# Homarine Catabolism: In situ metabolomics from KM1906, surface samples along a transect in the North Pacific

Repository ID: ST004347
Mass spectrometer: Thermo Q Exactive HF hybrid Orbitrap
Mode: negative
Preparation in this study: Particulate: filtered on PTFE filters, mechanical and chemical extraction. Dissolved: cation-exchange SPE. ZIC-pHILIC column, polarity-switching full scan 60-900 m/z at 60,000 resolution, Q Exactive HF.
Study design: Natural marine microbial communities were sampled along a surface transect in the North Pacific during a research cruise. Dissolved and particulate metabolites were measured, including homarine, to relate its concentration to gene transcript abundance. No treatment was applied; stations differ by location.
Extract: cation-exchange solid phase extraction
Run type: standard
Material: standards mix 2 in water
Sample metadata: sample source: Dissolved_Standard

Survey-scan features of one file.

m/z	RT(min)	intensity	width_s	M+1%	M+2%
212.235	0.75	3.7e5	13	-	-
106.040	0.80	1.2e6	8	-	-
61.018	0.80	4.2e5	9	-	-
61.987	0.83	2.0e6	4	-	-
61.001	0.83	3.8e5	54	-	-
116.927	0.92	9.0e5	7	-	-
80.964	0.97	9.1e5	5	-	-
95.979	1.06	4.0e5	62	-	-
106.040	1.19	1.6e6	4	-	-
83.024	1.19	5.8e5	6	-	-
107.035	1.19	4.0e5	7	-	-
61.987	1.24	2.1e6	25	-	-
211.912	1.27	5.4e5	4	-	-
61.017	1.27	4.8e5	5	-	-
61.001	1.27	4.0e5	14	-	-
76.969	1.33	6.6e5	43	-	-
83.024	1.36	4.6e5	12	-	-
80.964	1.41	9.7e5	6	-	-
61.987	1.42	2.0e6	6	-	-
298.943	1.44	1.4e6	7	-	-
212.235	1.44	3.9e5	11	-	-
61.017	1.48	7.1e5	10	-	-
80.964	1.50	1.1e6	14	-	-
144.964	1.55	7.1e5	6	-	-
416.177	1.58	4.3e5	11	-	-
61.987	1.61	1.9e6	4	-	-
333.192	1.64	4.4e5	8	-	-
287.119	1.70	3.4e6	11	20	2
188.071	1.72	4.3e5	7	-	-
80.964	1.75	9.1e5	6	-	-
116.927	1.75	8.6e5	6	-	-
273.104	1.75	8.2e5	12	24	-
91.018	1.75	7.0e5	8	-	-
157.123	1.75	4.1e5	12	-	-
135.008	1.76	1.3e7	7	9	1
181.050	1.76	1.0e7	7	10	1
106.040	1.76	1.2e6	5	-	-
83.024	1.78	4.7e5	6	-	-
61.987	1.79	2.1e6	9	-	-
61.017	1.81	6.0e5	6	-	-
289.098	1.83	1.2e6	13	20	-
61.001	1.84	3.9e5	60	-	-
107.049	1.86	4.9e6	7	7	-
247.119	1.86	5.0e5	7	-	-
231.087	1.87	6.5e5	7	-	-
106.040	1.92	8.4e5	4	-	-
103.039	1.97	5.2e5	7	-	-
144.045	2.00	7.6e6	7	11	-
101.023	2.00	8.4e5	8	-	-
112.984	2.04	6.6e5	5	-	-
217.071	2.06	5.1e5	5	-	-
211.912	2.06	4.9e5	5	-	-
200.962	2.07	1.1e6	6	-	-
210.059	2.07	7.4e5	19	-	-
61.017	2.07	5.5e5	5	-	-
202.959	2.07	4.4e5	6	-	-
157.015	2.09	6.9e5	48	-	-
61.987	2.11	2.1e6	13	-	-
80.964	2.11	1.5e6	12	-	-
163.076	2.11	1.5e6	8	11	-
158.007	2.11	5.9e5	19	-	-
270.027	2.17	9.6e6	5	12	9
140.968	2.17	1.1e6	5	-	-
175.097	2.17	8.3e5	5	-	-
137.023	2.18	5.5e6	5	7	-
93.033	2.18	1.8e6	6	6	-
162.950	2.18	4.3e5	7	-	-
191.071	2.20	4.5e5	5	-	-
83.024	2.21	1.2e6	4	-	-
107.035	2.21	8.4e5	5	-	-
73.028	2.21	8.3e5	5	-	-
109.040	2.21	6.8e5	4	-	-
171.011	2.21	5.1e5	5	-	-
91.021	2.21	4.4e5	16	-	-
82.040	2.21	3.8e5	4	-	-
331.109	2.23	8.2e5	5	20	-
201.076	2.23	6.5e5	4	-	-
115.075	2.23	5.8e5	6	-	-
161.081	2.24	1.6e7	4	7	-
145.086	2.24	2.8e6	4	-	-
135.044	2.24	1.3e6	4	-	-
363.099	2.24	7.9e5	4	-	-
61.017	2.24	6.8e5	6	-	-
269.067	2.24	5.1e5	4	-	-
229.071	2.24	4.8e5	4	-	-
162.055	2.24	4.2e5	5	-	-
99.008	2.26	2.1e7	4	4	-
145.050	2.26	1.9e7	4	7	-
204.124	2.26	1.7e7	6	10	-
101.023	2.26	3.0e6	4	-	-
237.124	2.26	9.4e5	5	14	-
101.060	2.27	1.1e6	4	-	-
267.120	2.27	4.8e5	6	-	-
226.106	2.27	3.7e5	5	-	-
103.039	2.29	2.4e6	6	-	-
85.028	2.29	6.0e5	8	-	-
189.076	2.29	3.9e5	5	-	-
131.070	2.30	6.1e6	6	7	-
61.987	2.30	2.4e6	13	-	-
322.039	2.30	3.8e5	9	-	-
296.082	2.32	9.2e5	28	17	-
187.061	2.32	4.9e5	7	-	-
134.046	2.33	8.9e6	25	6	-
116.927	2.36	1.0e6	38	-	-
101.023	2.39	2.0e6	15	-	-
75.008	2.41	1.1e6	5	-	-
61.987	2.42	2.3e6	6	-	-
80.964	2.42	1.0e6	8	-	-
76.969	2.47	7.0e5	56	-	-
61.987	2.48	2.2e6	4	-	-
116.927	2.50	1.0e6	35	-	-
75.008	2.51	1.3e6	8	-	-
61.987	2.53	2.1e6	4	-	-
172.957	2.53	1.1e6	45	-	-
147.065	2.57	3.3e6	53	7	-
80.964	2.57	1.0e6	17	-	-
101.023	2.59	1.6e6	10	-	-
121.028	2.74	8.0e5	28	11	-
106.040	2.76	1.6e6	4	-	-
83.024	2.76	5.2e5	3	-	-
61.987	2.81	2.0e6	8	-	-
80.964	2.82	8.0e5	5	-	-
131.070	2.87	1.1e6	21	-	-
125.035	2.98	2.6e6	21	5	-
125.007	3.02	6.6e5	6	-	-
121.028	3.04	6.2e5	18	-	-
61.017	3.04	4.6e5	8	-	-
61.987	3.05	2.0e6	21	-	-
101.023	3.05	2.0e6	41	-	-
106.040	3.07	9.3e5	7	-	-
79.956	3.08	4.8e5	28	-	-
103.039	3.10	8.8e5	19	-	-
123.011	3.11	1.6e7	27	4	5
269.014	3.11	4.1e5	24	-	-
99.008	3.13	1.5e6	15	5	-
116.927	3.13	8.1e5	12	-	-
106.040	3.19	2.1e6	4	-	-
83.024	3.19	6.4e5	4	-	-
296.977	3.19	6.2e5	26	15	-
109.040	3.19	5.2e5	6	-	-
80.964	3.20	1.4e6	6	-	-
210.059	3.20	7.0e5	26	-	-
80.964	3.25	1.2e6	6	-	-
164.107	3.25	5.8e5	23	-	-
272.083	3.26	7.7e5	19	-	-
61.987	3.28	1.9e6	6	-	-
211.912	3.29	4.1e5	9	-	-
106.040	3.31	2.4e6	5	-	-
83.024	3.31	7.0e5	4	-	-
61.017	3.31	3.9e5	6	-	-
91.029	3.31	3.7e5	4	-	-
61.987	3.34	2.0e6	9	-	-
148.062	3.39	7.8e6	27	7	-
131.034	3.40	1.1e6	44	7	22
214.080	3.41	6.2e5	39	-	-
101.023	3.43	1.7e6	12	-	-
99.008	3.46	1.7e6	27	-	-
290.039	3.48	6.5e5	12	-	-
80.964	3.51	1.9e6	29	-	-
61.017	3.51	7.2e5	4	-	-
214.081	3.51	6.9e5	6	-	-
162.950	3.51	4.2e5	22	-	-
106.040	3.52	2.0e6	4	-	-
107.035	3.52	4.4e5	4	-	-
76.969	3.55	7.1e5	36	-	-
211.912	3.57	5.0e5	10	-	-
140.968	3.58	1.1e7	19	2	10
76.969	3.60	7.7e5	62	-	-
314.934	3.60	4.1e5	18	-	-
101.023	3.61	1.6e6	7	-	-
103.039	3.61	7.4e5	22	-	-
134.046	3.66	3.5e6	34	6	-
87.044	3.66	6.1e5	40	-	-
103.039	3.67	8.8e5	4	-	-
61.017	3.69	5.9e5	4	-	-
250.095	3.71	5.2e5	33	-	-
103.039	3.72	9.1e5	10	8	6
117.055	3.75	5.1e5	36	-	-
107.035	3.80	3.7e5	5	-	-
214.080	3.81	5.7e5	73	13	-
111.019	3.83	4.0e6	21	5	-
106.040	3.83	1.7e6	5	-	-
83.024	3.83	6.5e5	4	-	-
109.040	3.83	4.3e5	5	-	-
61.987	3.86	2.1e6	25	-	-
61.987	3.92	2.0e6	5	-	-
106.040	3.95	1.2e6	4	-	-
61.987	3.99	2.0e6	9	-	-
122.024	3.99	2.0e6	37	-	-
106.040	4.06	1.0e6	6	-	-
95.979	4.07	4.6e5	264	-	-
172.957	4.13	9.2e5	50	-	-
116.927	4.16	1.0e6	14	-	-
61.017	4.18	4.3e5	11	-	-
80.964	4.21	9.4e5	23	-	-
109.028	4.24	9.5e5	5	-	-
116.927	4.25	1.1e6	24	-	-
108.021	4.28	9.7e5	7	-	-
135.030	4.30	1.4e6	23	-	-
153.018	4.35	1.4e7	23	7	1
